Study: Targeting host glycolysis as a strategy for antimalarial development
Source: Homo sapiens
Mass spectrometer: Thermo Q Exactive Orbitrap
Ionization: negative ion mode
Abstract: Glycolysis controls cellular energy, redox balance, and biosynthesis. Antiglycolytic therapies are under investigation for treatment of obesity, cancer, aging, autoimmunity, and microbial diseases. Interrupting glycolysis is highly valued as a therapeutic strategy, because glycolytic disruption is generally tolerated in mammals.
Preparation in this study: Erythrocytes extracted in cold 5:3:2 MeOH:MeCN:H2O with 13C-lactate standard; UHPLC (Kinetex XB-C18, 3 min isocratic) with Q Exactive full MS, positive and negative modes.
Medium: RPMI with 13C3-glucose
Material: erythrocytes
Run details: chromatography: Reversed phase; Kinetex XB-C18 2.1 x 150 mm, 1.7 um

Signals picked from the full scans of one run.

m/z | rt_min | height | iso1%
68.013 | 0.04 | 1.5e6 | -
83.023 | 0.04 | 1.3e6 | -
75.007 | 0.06 | 9.2e5 | -
60.016 | 0.09 | 1.7e6 | -
428.873 | 0.10 | 1.4e4 | -
75.007 | 0.22 | 9.1e5 | -
237.974 | 0.22 | 1.3e4 | -
60.016 | 0.26 | 1.7e6 | -
85.003 | 0.27 | 1.0e6 | -
65.997 | 0.27 | 3.5e5 | -
60.016 | 0.28 | 1.6e6 | -
68.013 | 0.28 | 1.5e6 | -
60.016 | 0.31 | 1.6e6 | -
60.018 | 0.33 | 2.5e4 | -
83.023 | 0.36 | 1.6e6 | -
75.007 | 0.36 | 9.8e5 | -
74.023 | 0.36 | 3.2e5 | -
91.029 | 0.36 | 1.3e5 | -
370.923 | 0.36 | 1.6e4 | -
60.016 | 0.37 | 1.5e6 | -
60.016 | 0.40 | 1.8e6 | -
68.013 | 0.40 | 1.6e6 | -
83.024 | 0.41 | 1.3e6 | -
85.003 | 0.44 | 8.9e5 | -
68.013 | 0.46 | 1.3e6 | -
68.013 | 0.49 | 1.7e6 | -
60.016 | 0.49 | 1.6e6 | -
83.024 | 0.49 | 1.5e6 | -
152.045 | 0.49 | 7.6e4 | -
83.023 | 0.51 | 1.3e6 | -
60.016 | 0.53 | 1.7e6 | -
136.050 | 0.53 | 1.1e5 | -
85.003 | 0.55 | 9.5e5 | -
115.075 | 0.55 | 2.1e5 | -
83.024 | 0.57 | 1.3e6 | -
60.016 | 0.58 | 1.5e6 | 1
83.023 | 0.59 | 1.2e6 | -
60.016 | 0.60 | 1.6e6 | 1
68.013 | 0.60 | 1.6e6 | -
85.003 | 0.62 | 8.6e5 | -
83.023 | 0.63 | 1.4e6 | -
134.046 | 0.63 | 4.8e4 | -
60.016 | 0.64 | 1.3e6 | -
60.016 | 0.67 | 1.8e6 | -
68.013 | 0.67 | 1.7e6 | -
136.050 | 0.67 | 1.2e5 | -
83.023 | 0.68 | 1.5e6 | -
85.003 | 0.68 | 9.3e5 | -
75.007 | 0.68 | 9.1e5 | -
98.023 | 0.68 | 8.7e5 | -
65.997 | 0.68 | 3.4e5 | -
74.023 | 0.68 | 2.9e5 | -
91.029 | 0.68 | 1.2e5 | -
72.991 | 0.69 | 5.6e5 | -
83.024 | 0.74 | 1.3e6 | -
85.003 | 0.76 | 9.5e5 | -
98.023 | 0.76 | 8.3e5 | -
203.082 | 0.77 | 1.7e5 | 13
136.015 | 0.82 | 1.2e4 | -
83.023 | 0.83 | 1.2e6 | -
60.016 | 0.86 | 1.5e6 | -
68.013 | 0.86 | 1.4e6 | -
68.013 | 0.89 | 1.7e6 | -
85.003 | 0.89 | 9.7e5 | -
98.023 | 0.89 | 8.8e5 | -
72.991 | 0.89 | 5.5e5 | -
75.007 | 0.92 | 8.2e5 | -
237.974 | 0.92 | 1.5e4 | -
60.016 | 0.96 | 1.4e6 | -
98.023 | 0.99 | 8.2e5 | -
115.075 | 1.01 | 1.9e5 | -
85.003 | 1.03 | 9.4e5 | -
75.007 | 1.08 | 9.5e5 | -
98.023 | 1.08 | 8.0e5 | -
72.991 | 1.08 | 5.8e5 | -
633.127 | 1.08 | 1.7e5 | 23
306.067 | 1.08 | 1.5e5 | 25
304.061 | 1.08 | 1.3e5 | -
376.043 | 1.08 | 6.3e4 | -
668.063 | 1.08 | 5.8e4 | -
333.527 | 1.08 | 4.5e4 | -
316.060 | 1.08 | 4.4e4 | -
649.097 | 1.08 | 2.8e4 | -
333.028 | 1.08 | 2.4e4 | -
611.144 | 1.09 | 2.4e6 | 24
305.069 | 1.09 | 2.0e6 | 23
68.013 | 1.09 | 1.7e6 | -
83.023 | 1.09 | 1.5e6 | -
354.061 | 1.09 | 1.0e6 | 10
338.066 | 1.09 | 3.5e5 | 11
65.997 | 1.09 | 3.2e5 | -
91.029 | 1.09 | 1.2e5 | -
168.027 | 1.09 | 9.7e4 | -
322.071 | 1.09 | 9.4e4 | -
336.051 | 1.09 | 3.4e4 | -
247.057 | 1.09 | 3.0e4 | -
324.042 | 1.09 | 2.4e4 | -
360.048 | 1.09 | 1.8e4 | -
307.080 | 1.09 | 1.7e4 | -
60.016 | 1.10 | 3.3e6 | 1
96.968 | 1.10 | 1.6e6 | -
88.039 | 1.10 | 3.5e5 | -
565.048 | 1.10 | 2.6e5 | 14
211.929 | 1.10 | 1.0e5 | -
606.074 | 1.10 | 9.1e4 | -
568.058 | 1.10 | 5.1e4 | -
134.893 | 1.11 | 8.1e6 | -
136.890 | 1.11 | 2.6e6 | -
133.013 | 1.11 | 1.2e6 | 4
259.022 | 1.11 | 1.1e6 | 10
135.893 | 1.11 | 9.0e5 | -
132.899 | 1.11 | 4.1e5 | -
147.029 | 1.11 | 3.6e5 | -
262.032 | 1.11 | 3.4e5 | -
261.038 | 1.11 | 3.1e5 | -
425.081 | 1.11 | 2.6e5 | 18
137.890 | 1.11 | 2.6e5 | -
207.014 | 1.11 | 1.3e5 | -
136.050 | 1.11 | 1.2e5 | -
300.049 | 1.11 | 1.2e5 | -
260.089 | 1.11 | 1.2e5 | -
319.043 | 1.11 | 7.9e4 | -
604.070 | 1.11 | 5.6e4 | -
274.104 | 1.11 | 4.5e4 | -
349.054 | 1.11 | 4.2e4 | -
276.084 | 1.11 | 2.8e4 | -
184.061 | 1.11 | 2.6e4 | -
146.045 | 1.12 | 1.2e7 | 5
195.050 | 1.12 | 1.1e7 | 6
132.029 | 1.12 | 9.9e6 | 5
128.034 | 1.12 | 1.6e6 | 5
135.029 | 1.12 | 1.6e6 | 4
191.055 | 1.12 | 1.3e6 | -
165.039 | 1.12 | 1.2e6 | -
177.039 | 1.12 | 1.0e6 | -
163.839 | 1.12 | 9.9e5 | -
165.836 | 1.12 | 9.7e5 | -
70.944 | 1.12 | 9.7e5 | -
72.941 | 1.12 | 6.2e5 | -
171.005 | 1.12 | 6.1e5 | -
162.841 | 1.12 | 5.3e5 | -
160.841 | 1.12 | 5.2e5 | -
162.838 | 1.12 | 5.1e5 | -
164.839 | 1.12 | 4.2e5 | -
318.076 | 1.12 | 3.5e5 | -
149.044 | 1.12 | 3.5e5 | -
167.833 | 1.12 | 3.3e5 | -
236.077 | 1.12 | 3.1e5 | -
102.054 | 1.12 | 3.0e5 | -
229.011 | 1.12 | 2.9e5 | -
115.002 | 1.12 | 2.7e5 | -
347.040 | 1.12 | 2.2e5 | -
203.067 | 1.12 | 2.1e5 | -
267.072 | 1.12 | 2.0e5 | -
146.865 | 1.12 | 2.0e5 | -
144.868 | 1.12 | 2.0e5 | -
193.034 | 1.12 | 1.9e5 | -
166.834 | 1.12 | 1.8e5 | -
99.924 | 1.12 | 1.6e5 | -
272.089 | 1.12 | 1.5e5 | -
209.066 | 1.12 | 1.5e5 | -
250.093 | 1.12 | 1.4e5 | -
255.072 | 1.12 | 1.3e5 | -
175.035 | 1.12 | 1.3e5 | -
80.973 | 1.12 | 1.1e5 | -
168.990 | 1.12 | 1.0e5 | -
184.985 | 1.12 | 9.9e4 | -
247.093 | 1.12 | 9.1e4 | -
171.040 | 1.12 | 9.0e4 | -
241.011 | 1.12 | 8.9e4 | -
168.831 | 1.12 | 8.2e4 | -
167.996 | 1.12 | 8.2e4 | -
289.033 | 1.12 | 8.1e4 | -
245.043 | 1.12 | 7.2e4 | -
110.984 | 1.12 | 7.0e4 | -
231.018 | 1.12 | 6.8e4 | -
219.062 | 1.12 | 6.8e4 | -
217.082 | 1.12 | 6.4e4 | -
233.077 | 1.12 | 6.2e4 | -
189.051 | 1.12 | 5.9e4 | -
160.060 | 1.12 | 5.6e4 | -
303.094 | 1.12 | 5.0e4 | -
244.022 | 1.12 | 4.4e4 | -
201.051 | 1.12 | 4.4e4 | -
288.084 | 1.12 | 3.3e4 | -
96.968 | 1.13 | 8.9e6 | -
78.957 | 1.13 | 1.5e6 | -
290.088 | 1.13 | 6.7e5 | -
154.927 | 1.13 | 6.3e5 | -
204.004 | 1.13 | 3.3e5 | -
189.988 | 1.13 | 2.8e5 | -
161.011 | 1.13 | 8.1e4 | -
92.926 | 1.14 | 1.9e7 | -
89.023 | 1.14 | 4.3e6 | -
96.921 | 1.14 | 2.0e6 | -
150.886 | 1.14 | 1.0e6 | -
152.883 | 1.14 | 9.9e5 | -
131.045 | 1.14 | 7.7e5 | -
167.021 | 1.14 | 6.5e4 | -
94.923 | 1.15 | 9.1e6 | -
